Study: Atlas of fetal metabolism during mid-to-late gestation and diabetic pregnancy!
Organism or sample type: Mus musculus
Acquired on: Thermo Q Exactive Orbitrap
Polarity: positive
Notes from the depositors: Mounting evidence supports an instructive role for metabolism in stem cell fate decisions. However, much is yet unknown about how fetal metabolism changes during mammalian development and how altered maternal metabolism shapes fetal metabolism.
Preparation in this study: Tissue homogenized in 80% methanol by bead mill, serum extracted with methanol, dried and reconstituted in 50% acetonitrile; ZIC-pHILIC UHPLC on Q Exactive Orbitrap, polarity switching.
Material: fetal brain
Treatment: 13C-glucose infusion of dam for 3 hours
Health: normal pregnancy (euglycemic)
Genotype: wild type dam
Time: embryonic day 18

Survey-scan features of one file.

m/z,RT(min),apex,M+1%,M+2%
465.0764,8.93,4.6e4,-,-
535.1446,8.93,2.4e4,-,-
238.1792,8.93,1.4e4,-,-
212.0589,8.98,1.4e5,-,-
233.1123,8.98,1.1e5,-,-
522.2010,8.98,9.6e4,24,-
639.1220,8.98,8.5e4,-,-
221.0760,8.98,7.6e4,-,-
248.0867,8.98,7.6e4,-,-
271.1041,8.98,4.8e4,-,-
422.9768,8.98,4.7e4,-,-
88.1124,8.98,4.6e4,-,-
184.1032,8.98,4.4e4,-,-
522.0394,8.98,4.4e4,-,-
476.0914,8.98,3.9e4,-,-
380.1566,8.98,3.3e4,-,-
705.9378,8.98,3.1e4,-,-
168.0684,8.98,2.8e4,-,-
209.0586,8.98,2.7e4,-,-
214.0138,8.98,2.6e4,-,-
403.0027,8.98,2.4e4,-,-
89.0712,8.98,1.6e4,-,-
104.0589,8.98,1.5e4,-,-
205.0812,9.03,1.5e5,-,-
389.1301,9.03,1.1e5,-,-
543.0732,9.03,5.5e4,-,-
299.9686,9.03,4.6e4,-,-
617.6953,9.03,3.4e4,-,-
646.1930,9.03,3.1e4,-,-
729.1029,9.03,3.0e4,-,-
308.0289,9.03,2.5e4,-,-
190.0704,9.03,2.5e4,-,-
329.1553,9.03,2.1e4,-,-
173.0914,9.03,2.0e4,-,-
84.0440,9.03,1.8e4,-,-
171.0871,9.03,1.7e4,-,-
134.0444,9.08,1.8e5,18,13
212.0837,9.08,1.7e5,-,-
588.0844,9.08,1.6e5,-,-
212.0860,9.08,1.5e5,-,-
310.0955,9.08,1.4e5,14,-
285.1198,9.08,1.3e5,-,-
212.0624,9.08,1.2e5,-,-
618.1972,9.08,5.3e4,-,-
151.0700,9.08,5.2e4,-,-
203.0847,9.08,5.0e4,-,-
244.0655,9.08,4.9e4,-,-
203.0201,9.08,4.7e4,-,-
706.2234,9.08,4.5e4,-,-
112.0505,9.08,3.9e4,-,-
330.0728,9.08,3.8e4,-,-
379.9345,9.08,3.8e4,-,-
109.0284,9.08,3.5e4,-,-
176.0912,9.08,3.5e4,-,-
179.0480,9.08,3.1e4,-,-
122.0810,9.08,3.0e4,-,-
261.9841,9.08,3.0e4,-,-
572.0333,9.08,3.0e4,-,-
203.1283,9.08,3.0e4,-,-
408.0743,9.08,2.8e4,-,-
459.9002,9.08,2.7e4,-,-
279.6849,9.08,2.6e4,-,-
285.0919,9.08,2.4e4,-,-
143.0811,9.08,2.3e4,-,-
405.0640,9.08,2.2e4,-,-
301.0693,9.08,2.2e4,-,-
212.0315,9.08,2.1e4,-,-
293.1694,9.08,2.0e4,-,-
618.5728,9.08,2.0e4,-,-
198.1117,9.08,2.0e4,-,-
210.0604,9.08,1.8e4,-,-
152.0734,9.08,1.7e4,-,-
304.0780,9.08,1.6e4,-,-
212.3404,9.08,1.6e4,-,-
104.0825,9.08,1.4e4,-,-
194.1169,9.13,1.2e5,-,-
618.0716,9.13,1.2e5,-,-
617.8208,9.13,8.6e4,68,-
617.9465,9.13,8.1e4,-,-
98.9843,9.13,6.7e4,-,-
562.1527,9.13,6.4e4,-,-
188.1751,9.13,5.7e4,-,-
333.0850,9.13,4.4e4,-,-
386.1447,9.13,4.0e4,-,-
181.0700,9.13,3.9e4,-,-
457.9242,9.13,3.5e4,-,-
545.0423,9.13,3.4e4,-,-
496.9687,9.13,3.3e4,-,-
469.0480,9.13,3.0e4,-,-
207.0050,9.13,3.0e4,-,-
176.9609,9.13,2.9e4,-,-
196.0798,9.13,2.9e4,-,-
308.1063,9.13,2.9e4,-,-
246.0356,9.13,2.7e4,-,-
216.0622,9.13,2.7e4,-,-
247.0469,9.13,2.6e4,-,-
140.0103,9.13,2.5e4,-,-
336.8928,9.13,2.4e4,-,-
304.0585,9.13,2.3e4,-,-
308.1463,9.13,2.1e4,-,-
280.0689,9.13,2.1e4,-,-
391.0998,9.13,2.0e4,-,-
233.0581,9.13,1.8e4,-,-
359.9605,9.13,1.7e4,-,-
276.0734,9.13,1.7e4,-,-
260.0432,9.13,1.6e4,-,-
481.0781,9.13,1.6e4,-,-
76.0213,9.13,1.6e4,-,-
182.0808,9.13,1.5e4,-,-
152.0701,9.13,1.5e4,-,-
170.1282,9.13,1.4e4,-,-
109.0760,9.18,1.5e5,16,-
228.1223,9.18,5.7e4,-,-
212.1151,9.18,5.6e4,-,-
706.0810,9.18,4.7e4,-,-
432.0648,9.18,4.5e4,-,-
264.0463,9.18,4.1e4,-,-
227.2219,9.18,3.7e4,-,-
249.0456,9.18,3.1e4,-,-
398.9924,9.18,3.0e4,-,-
256.9267,9.18,2.8e4,-,-
308.1509,9.18,2.5e4,-,-
512.9463,9.18,2.2e4,-,-
166.0858,9.18,2.1e4,-,-
281.0724,9.18,1.9e4,-,-
289.0376,9.18,1.9e4,-,-
284.1328,9.18,1.8e4,-,-
287.0318,9.18,1.8e4,-,-
309.0140,9.18,1.6e4,-,-
298.9916,9.18,1.5e4,-,-
273.0358,9.23,1.5e5,-,-
212.1029,9.23,1.1e5,-,-
310.1115,9.23,9.7e4,-,-
313.0281,9.23,7.6e4,-,-
282.0993,9.23,7.1e4,-,-
219.0046,9.23,6.3e4,-,-
353.1324,9.23,5.4e4,-,-
267.0559,9.23,5.3e4,-,-
316.1320,9.23,5.3e4,-,-
275.0427,9.23,5.3e4,-,-
312.1186,9.23,5.0e4,-,-
706.3667,9.23,4.9e4,-,-
237.0150,9.23,4.7e4,-,-
291.0462,9.23,4.5e4,-,-
276.0460,9.23,4.2e4,-,-
311.1153,9.23,4.2e4,-,-
414.8824,9.23,4.1e4,-,-
158.0806,9.23,3.8e4,-,-
220.0078,9.23,3.7e4,-,-
314.0314,9.23,3.1e4,-,-
204.0606,9.23,3.0e4,-,-
329.0034,9.23,2.7e4,-,-
290.0625,9.23,2.7e4,-,-
313.1220,9.23,2.5e4,-,-
278.9085,9.23,2.0e4,-,-
222.0145,9.23,1.8e4,-,-
414.9694,9.23,1.7e4,-,-
308.0743,9.29,6.7e4,-,-
274.0391,9.29,6.1e4,-,-
212.0732,9.29,6.0e4,-,-
303.0461,9.29,5.9e4,-,-
321.0568,9.29,4.1e4,-,-
261.1196,9.29,3.4e4,-,-
240.9242,9.29,2.9e4,-,-
347.1658,9.29,2.8e4,-,-
213.0472,9.29,2.5e4,-,-
332.0523,9.29,2.5e4,-,-
618.4473,9.29,2.3e4,-,-
343.0386,9.29,2.0e4,-,-
316.0781,9.29,1.5e4,-,-
218.1238,9.29,1.5e4,-,-
231.0102,9.34,1.3e5,-,-
346.1233,9.34,3.4e4,-,-
243.1365,9.34,1.8e4,-,-
139.0498,9.34,1.4e4,-,-
212.0114,9.40,8.8e4,-,-
226.0550,9.40,7.7e4,-,-
198.0269,9.40,7.6e4,-,-
589.0422,9.40,7.3e4,48,-
333.0582,9.40,6.3e4,-,-
309.1643,9.40,5.8e4,27,-
205.1177,9.40,5.5e4,-,-
294.1388,9.40,4.7e4,-,-
316.0313,9.40,3.9e4,-,-
665.0367,9.40,3.9e4,-,-
708.0786,9.40,3.5e4,-,-
319.1596,9.40,3.2e4,-,-
596.0591,9.40,2.9e4,-,-
591.0490,9.40,2.6e4,-,-
246.9842,9.40,2.5e4,-,-
592.0517,9.40,2.5e4,-,-
161.1279,9.40,2.3e4,-,-
502.9841,9.40,2.2e4,-,-
145.1331,9.40,1.9e4,-,-
290.2676,9.40,1.4e4,-,-
206.1018,9.40,9.9e3,-,-
587.0964,9.45,1.9e5,50,-
590.1066,9.45,1.3e5,17,-
427.0934,9.45,6.7e4,-,-
589.1032,9.45,6.6e4,-,-
